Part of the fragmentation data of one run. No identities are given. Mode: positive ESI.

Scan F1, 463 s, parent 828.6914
[184.0732,1000], [198.0907,43], [612.6069,55], [648.6365,290], [648.6702,43], [666.6375,594], [760.6442,77], [768.5447,78], [769.5079,218], [769.5490,117], [807.1339,64]

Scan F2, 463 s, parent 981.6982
[184.0734,127], [787.6697,1000], [981.6981,283]

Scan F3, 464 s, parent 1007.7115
[184.0730,114], [813.6858,1000], [1007.7162,190]

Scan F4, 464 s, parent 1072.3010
[184.0779,44], [281.0504,22], [297.0841,56], [341.0182,108], [355.0704,121], [371.1015,198], [429.1009,101], [445.1196,117], [503.0928,29], [503.1086,15], [813.6682,130], [1037.2489,42], [1072.3068,1000]

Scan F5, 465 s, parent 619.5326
[263.2437,19], [271.2472,18], [337.2746,47], [339.2841,36], [509.4668,35], [527.4828,96], [545.4935,63], [560.1805,18], [601.5153,572], [619.5309,1000]

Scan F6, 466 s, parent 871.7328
[184.0736,203], [813.6857,1000], [871.7365,123]

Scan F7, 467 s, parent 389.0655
[116.9685,325], [134.9788,46], [195.0364,1000], [371.0554,164], [389.0661,51]

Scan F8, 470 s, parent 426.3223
[162.9461,139], [222.0189,70], [262.2535,148], [264.2672,25], [417.3203,96], [426.3195,1000]

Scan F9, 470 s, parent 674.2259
[614.1750,115], [614.1984,55], [616.1778,1000], [674.2333,164]

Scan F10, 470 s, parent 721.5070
[59.0636,58], [184.0715,35], [369.3611,42], [579.5341,88], [580.5392,516], [580.5696,70], [721.5089,1000]

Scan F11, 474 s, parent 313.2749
[55.0582,42], [57.0377,14], [57.0473,14], [57.0769,33], [57.0836,27], [71.0879,16], [83.0877,17], [91.0571,125], [95.0853,46], [97.1069,25], [109.0969,39], [149.0238,114], [205.0854,31], [253.2155,20], [257.2455,78], [313.2734,1000]

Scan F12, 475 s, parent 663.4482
[184.0758,16], [264.2662,29], [313.2781,63], [314.2778,90], [315.2705,42], [339.2948,71], [340.2928,66], [390.3222,71], [439.2067,135], [495.2664,390], [551.3337,399], [605.4602,29], [607.3672,44], [607.3981,318], [628.5423,172], [646.5292,76], [646.5508,68], [663.4531,1000]

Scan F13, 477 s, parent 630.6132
[252.2610,28], [262.2544,64], [264.2702,400], [264.2926,35], [282.2776,95], [313.2756,54], [558.1616,41], [612.6072,133], [612.6259,49], [617.4861,22], [617.5123,308], [630.6183,1000]

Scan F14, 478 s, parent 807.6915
[184.0738,66], [185.0775,14], [387.2908,36], [388.2939,45], [420.3245,20], [421.3284,20], [600.6160,10], [624.6265,80], [666.6035,13], [748.6216,237], [802.6793,11], [805.1404,14], [807.6947,1000]

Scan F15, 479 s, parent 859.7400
[184.0735,279], [640.5981,445], [676.5363,46], [764.5918,400], [800.5544,41], [801.6870,1000], [823.6736,188], [829.6593,31]

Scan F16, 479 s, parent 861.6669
[184.0764,45], [522.8483,22], [542.3254,17], [601.4053,16], [640.6053,61], [667.5204,17], [678.6216,43], [764.6012,98], [783.4263,12], [801.6957,9], [802.1155,19], [802.5750,20], [802.6117,86], [802.6891,34], [803.6917,126], [823.6752,226], [823.7144,16], [831.6533,111], [831.6882,26], [840.5748,9], [861.6625,1000]

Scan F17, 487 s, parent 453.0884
[217.0165,269], [259.0646,1000], [453.0898,231]

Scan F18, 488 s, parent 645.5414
[171.1173,8], [264.7811,13], [269.2275,15], [287.2364,51], [341.3081,124], [361.2860,11], [450.9698,17], [626.9937,10], [627.5252,66], [645.5370,1000]

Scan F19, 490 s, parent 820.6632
[184.0743,141], [185.0779,46], [186.0790,36], [186.0882,8], [188.0829,8], [389.3111,24], [637.6588,15], [761.6345,67], [762.5876,62], [762.6093,17], [785.6617,11], [820.6696,1000]

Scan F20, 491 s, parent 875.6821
[184.0748,200], [185.0777,72], [529.8505,43], [654.6079,79], [778.6076,158], [816.1280,41], [816.1414,32], [816.7018,174], [817.7055,1000], [837.6845,376], [845.6654,312], [845.7034,58], [875.6763,714]

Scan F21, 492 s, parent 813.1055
[184.0723,617], [617.1904,79], [618.1766,1000], [619.1705,856], [619.2012,922], [671.6126,165], [671.6346,576]

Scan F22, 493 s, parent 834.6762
[184.0732,22], [392.3864,13], [518.8579,7], [614.6245,45], [632.6338,55], [768.5597,5], [794.5735,12], [805.1384,54], [832.0229,11], [834.6757,1000]

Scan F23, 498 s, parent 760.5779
[184.0727,508], [364.2123,36], [397.3819,35], [619.6025,1000]

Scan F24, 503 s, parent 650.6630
[252.2679,38], [264.2689,468], [282.2809,66], [602.6234,41], [614.6210,95], [632.6346,1000]

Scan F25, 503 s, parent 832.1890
[184.0736,32], [185.0750,7], [498.1447,7], [521.1377,33], [594.1710,55], [616.1790,26], [638.1600,189], [656.1691,18], [829.5743,9], [832.1869,1000]

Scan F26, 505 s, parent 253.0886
[59.0644,444], [114.9527,35], [116.9689,760], [134.9790,56], [152.9877,30], [195.0367,1000], [253.0908,78]

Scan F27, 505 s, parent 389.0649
[116.9687,309], [134.9789,47], [195.0366,1000], [371.0539,151], [389.0658,52]

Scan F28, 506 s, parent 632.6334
[252.2738,16], [253.2721,20], [264.2690,218], [265.2702,173], [266.2774,89], [282.2785,41], [283.2914,12], [284.2837,9], [446.3729,11], [602.6126,39], [612.6148,13], [614.6131,95], [614.6561,7], [630.5965,13], [632.6269,1000]

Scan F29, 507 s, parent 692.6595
[280.2621,212], [316.2692,123], [692.6584,1000]

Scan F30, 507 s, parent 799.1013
[217.0179,448], [393.0369,40], [411.0464,1000], [587.0510,104], [587.0752,60], [605.0778,377], [781.0899,68], [799.1072,100]

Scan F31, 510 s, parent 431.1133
[116.9693,184], [134.9782,44], [195.0358,608], [237.0824,1000], [431.1121,70]

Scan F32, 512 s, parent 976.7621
[119.0853,7], [135.1192,8], [161.1376,5], [171.1215,7], [203.1776,8], [245.2276,5], [263.2415,6], [269.2239,8], [283.2052,8], [287.2355,12], [301.2237,9], [313.2796,6], [337.2718,42], [337.2818,8], [435.3123,7], [475.3358,25], [501.3650,15], [515.3680,38], [539.3669,6], [599.4965,26], [623.4985,139], [625.5057,23], [637.4794,50], [637.5059,16], [653.4581,9], [661.4863,18], [679.5021,9], [779.5778,14], [782.5840,27], [916.5150,10], [916.7328,18], [923.7044,36], [923.7349,16], [941.7233,115], [959.7269,16], [976.7579,1000]

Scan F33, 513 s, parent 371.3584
[116.9688,538], [118.9832,32], [134.9778,62], [161.1349,34], [182.8407,40], [184.8553,57], [195.0355,1000], [268.9508,92], [310.9955,192], [329.0067,363], [353.0423,61], [371.3592,566]

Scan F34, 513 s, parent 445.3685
[69.0711,124], [139.0776,118], [195.0352,35], [289.2892,339], [341.0139,276], [403.3449,200], [417.3720,102], [427.3669,206], [428.3690,310], [445.3732,1000]

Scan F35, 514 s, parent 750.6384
[135.1301,10], [147.1166,8], [273.2579,26], [282.2801,35], [319.2322,9], [361.2731,12], [369.3531,190], [750.6420,1000]

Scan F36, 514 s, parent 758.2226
[147.0660,19], [207.0320,13], [221.0848,34], [266.9991,7], [281.0518,173], [295.1052,10], [299.0638,13], [326.9672,14], [341.0182,85], [355.0703,55], [369.1252,5], [415.0371,53], [429.0880,94], [503.1077,140], [741.1901,6], [755.8408,6], [758.2224,1000]

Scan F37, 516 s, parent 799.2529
[217.0181,562], [411.0464,1000], [587.0554,222], [605.0747,376], [781.0854,112], [799.2509,93]

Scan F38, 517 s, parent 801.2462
[59.0632,95], [184.0746,37], [217.0191,516], [218.0224,127], [219.0220,41], [411.0472,353], [412.0483,438], [413.0518,229], [503.9517,43], [588.0551,108], [589.0579,1000], [589.1155,31], [605.0761,47], [606.0826,172], [607.0205,97], [607.0658,369], [658.9884,177], [740.9849,127], [783.0380,89], [783.0801,214], [783.0985,333], [801.2520,715]

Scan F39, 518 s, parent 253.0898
[59.0638,444], [116.9685,791], [134.9783,56], [195.0362,1000], [253.0898,86]

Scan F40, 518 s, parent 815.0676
[324.9055,45], [427.0122,498], [603.0300,1000], [621.0419,860], [797.0588,595], [815.0687,479]

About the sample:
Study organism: Homo sapiens/Rattus norvegicus
This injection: method: QTOF positive mode
Data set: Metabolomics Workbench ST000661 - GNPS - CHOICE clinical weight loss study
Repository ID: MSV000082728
